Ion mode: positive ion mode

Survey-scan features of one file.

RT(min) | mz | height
16.92 | 664.665 | 6.5e1
16.92 | 610.619 | 6.4e1
16.92 | 628.577 | 4.3e1
16.92 | 508.479 | 3.3e1
16.92 | 129.990 | 1.7e1
16.93 | 692.694 | 6.0e1
16.93 | 677.663 | 5.1e1
16.93 | 393.303 | 4.8e1
16.93 | 599.519 | 4.4e1
16.93 | 641.585 | 4.2e1
16.93 | 673.623 | 3.8e1
16.93 | 667.628 | 3.8e1
16.93 | 443.337 | 3.0e1
16.93 | 521.479 | 3.0e1
16.93 | 712.666 | 2.6e1
16.93 | 380.329 | 1.8e1
16.94 | 182.188 | 6.3e1
16.94 | 552.539 | 5.7e1
16.94 | 649.633 | 5.4e1
16.94 | 623.613 | 4.7e1
16.94 | 659.608 | 4.5e1
16.94 | 551.532 | 4.4e1
16.94 | 716.686 | 3.0e1
16.94 | 751.512 | 2.8e1
16.94 | 543.458 | 2.2e1
16.94 | 495.458 | 2.0e1
16.95 | 662.639 | 6.7e1
16.95 | 602.557 | 5.9e1
16.95 | 554.550 | 5.2e1
16.95 | 574.528 | 5.1e1
16.95 | 510.487 | 4.2e1
16.95 | 557.466 | 2.3e1
16.95 | 607.583 | 6.0e1
16.95 | 605.574 | 5.7e1
16.95 | 591.559 | 5.7e1
16.95 | 710.674 | 3.6e1
16.95 | 613.541 | 3.3e1
16.95 | 744.730 | 2.3e1
16.95 | 556.457 | 2.3e1
16.95 | 102.088 | 2.2e1
16.95 | 341.274 | 1.5e1
16.96 | 674.637 | 5.6e1
16.96 | 601.529 | 3.4e1
16.96 | 520.481 | 3.3e1
16.97 | 535.495 | 2.7e1
16.97 | 556.586 | 1.9e1
16.98 | 705.542 | 2.3e1
17.00 | 193.160 | 6.1e1
17.00 | 103.959 | 2.3e1
17.00 | 354.335 | 2.2e1
17.01 | 198.184 | 3.8e1
17.01 | 628.566 | 3.5e1
17.01 | 572.486 | 3.2e1
17.01 | 248.163 | 2.4e1
17.01 | 689.528 | 2.0e1
17.01 | 498.492 | 1.7e1
17.01 | 339.648 | 6.4e1
17.01 | 376.320 | 6.3e1
17.01 | 268.264 | 5.6e1
17.01 | 229.201 | 5.0e1
17.01 | 267.179 | 4.8e1
17.01 | 211.169 | 4.6e1
17.01 | 384.347 | 4.1e1
17.01 | 242.210 | 3.9e1
17.01 | 390.298 | 3.3e1
17.01 | 184.170 | 2.5e1
17.01 | 352.326 | 2.3e1
17.01 | 459.335 | 2.0e1
17.02 | 959.573 | 6.4e1
17.02 | 175.148 | 5.2e1
17.02 | 336.320 | 3.2e1
17.02 | 679.580 | 2.9e1
17.02 | 589.526 | 2.7e1
17.02 | 733.554 | 2.6e1
17.03 | 374.303 | 7.1e1
17.03 | 685.433 | 5.9e1
17.03 | 706.722 | 2.6e1
17.03 | 619.431 | 2.5e1
17.04 | 562.527 | 5.2e1
17.04 | 716.697 | 3.8e1
17.04 | 520.475 | 3.3e1
17.04 | 541.434 | 1.9e1
17.05 | 573.508 | 4.3e1
17.05 | 744.718 | 2.8e1
17.06 | 534.496 | 5.3e1
17.06 | 639.548 | 3.0e1
17.06 | 465.413 | 1.6e1
17.06 | 672.629 | 6.6e1
17.06 | 391.285 | 3.8e1
17.06 | 393.304 | 3.3e1
17.06 | 424.362 | 2.5e1
17.06 | 584.620 | 2.2e1
17.06 | 149.022 | 1.8e1
17.06 | 475.395 | 1.5e1
17.06 | 379.366 | 1.4e1
17.07 | 692.666 | 6.4e1
17.07 | 657.594 | 4.5e1
17.07 | 523.493 | 4.3e1
17.07 | 714.665 | 3.1e1
17.07 | 102.128 | 2.6e1
17.07 | 702.532 | 2.3e1
17.07 | 513.398 | 1.8e1
17.08 | 658.621 | 7.0e1
17.08 | 614.551 | 6.8e1
17.08 | 688.653 | 6.1e1
17.08 | 642.589 | 6.0e1
17.08 | 635.627 | 5.9e1
17.08 | 637.646 | 5.2e1
17.08 | 540.543 | 5.1e1
17.08 | 673.621 | 5.0e1
17.08 | 549.502 | 4.2e1
17.08 | 720.724 | 3.4e1
17.08 | 498.497 | 3.3e1
17.08 | 420.324 | 2.4e1
17.08 | 217.110 | 2.2e1
17.09 | 577.539 | 6.8e1
17.09 | 551.527 | 6.7e1
17.09 | 718.702 | 6.1e1
17.09 | 694.683 | 6.0e1
17.09 | 526.522 | 5.7e1
17.09 | 652.671 | 5.5e1
17.09 | 520.486 | 3.6e1
17.09 | 612.632 | 3.2e1
17.09 | 719.696 | 2.5e1
17.09 | 341.268 | 1.8e1
17.09 | 478.434 | 1.3e1
17.10 | 581.574 | 6.2e1
17.10 | 533.474 | 4.3e1
17.10 | 429.314 | 4.2e1
17.10 | 689.666 | 3.7e1
17.10 | 639.572 | 3.0e1
17.10 | 519.467 | 2.9e1
17.10 | 780.733 | 1.4e1
17.11 | 638.664 | 7.2e1
17.11 | 554.559 | 7.0e1
17.11 | 563.520 | 5.4e1
17.11 | 643.591 | 5.2e1
17.11 | 722.683 | 5.0e1
17.11 | 537.517 | 4.4e1
17.11 | 487.369 | 3.8e1
17.11 | 103.958 | 2.9e1
17.11 | 713.654 | 2.8e1
17.11 | 530.454 | 2.7e1
17.11 | 526.428 | 2.4e1
17.11 | 158.963 | 1.5e1
17.11 | 124.084 | 1.3e1
17.12 | 522.501 | 6.4e1
17.12 | 603.552 | 6.3e1
17.12 | 567.553 | 5.8e1
17.12 | 613.545 | 5.0e1
17.12 | 575.528 | 4.6e1
17.12 | 732.719 | 4.2e1
17.12 | 357.261 | 4.1e1
17.12 | 406.327 | 3.6e1
17.12 | 525.506 | 3.3e1
17.12 | 484.485 | 2.5e1
17.12 | 492.435 | 2.3e1
17.12 | 368.394 | 1.9e1
17.12 | 719.532 | 1.9e1
17.12 | 538.526 | 7.2e1
17.12 | 619.594 | 6.8e1
17.12 | 574.519 | 6.2e1
17.12 | 510.489 | 6.2e1
17.12 | 623.621 | 6.0e1
17.12 | 539.523 | 4.9e1
17.12 | 712.669 | 4.1e1
17.12 | 415.300 | 2.1e1
17.12 | 497.483 | 2.1e1
17.12 | 414.283 | 2.1e1
17.12 | 743.714 | 2.0e1
17.12 | 481.449 | 1.8e1
17.13 | 680.673 | 7.0e1
17.13 | 565.545 | 6.8e1
17.13 | 645.608 | 6.3e1
17.13 | 700.657 | 5.7e1
17.13 | 573.500 | 3.7e1
17.13 | 273.170 | 2.5e1
17.14 | 602.553 | 7.0e1
17.14 | 615.547 | 6.0e1
17.14 | 656.610 | 5.6e1
17.14 | 645.594 | 5.5e1
17.14 | 702.677 | 5.2e1
17.14 | 698.644 | 4.9e1
17.14 | 535.500 | 4.5e1
17.14 | 671.619 | 4.3e1
17.14 | 102.088 | 2.2e1
17.14 | 421.323 | 2.2e1
17.14 | 124.087 | 1.7e1
17.15 | 588.546 | 6.0e1
17.15 | 692.698 | 5.9e1
17.15 | 534.488 | 5.5e1
17.15 | 520.474 | 4.1e1
17.15 | 217.103 | 3.7e1
17.16 | 663.645 | 6.6e1
17.16 | 619.581 | 6.6e1
17.16 | 678.689 | 5.9e1
17.16 | 522.496 | 5.7e1
17.16 | 510.499 | 5.1e1
17.16 | 601.534 | 4.6e1
17.16 | 629.565 | 4.5e1
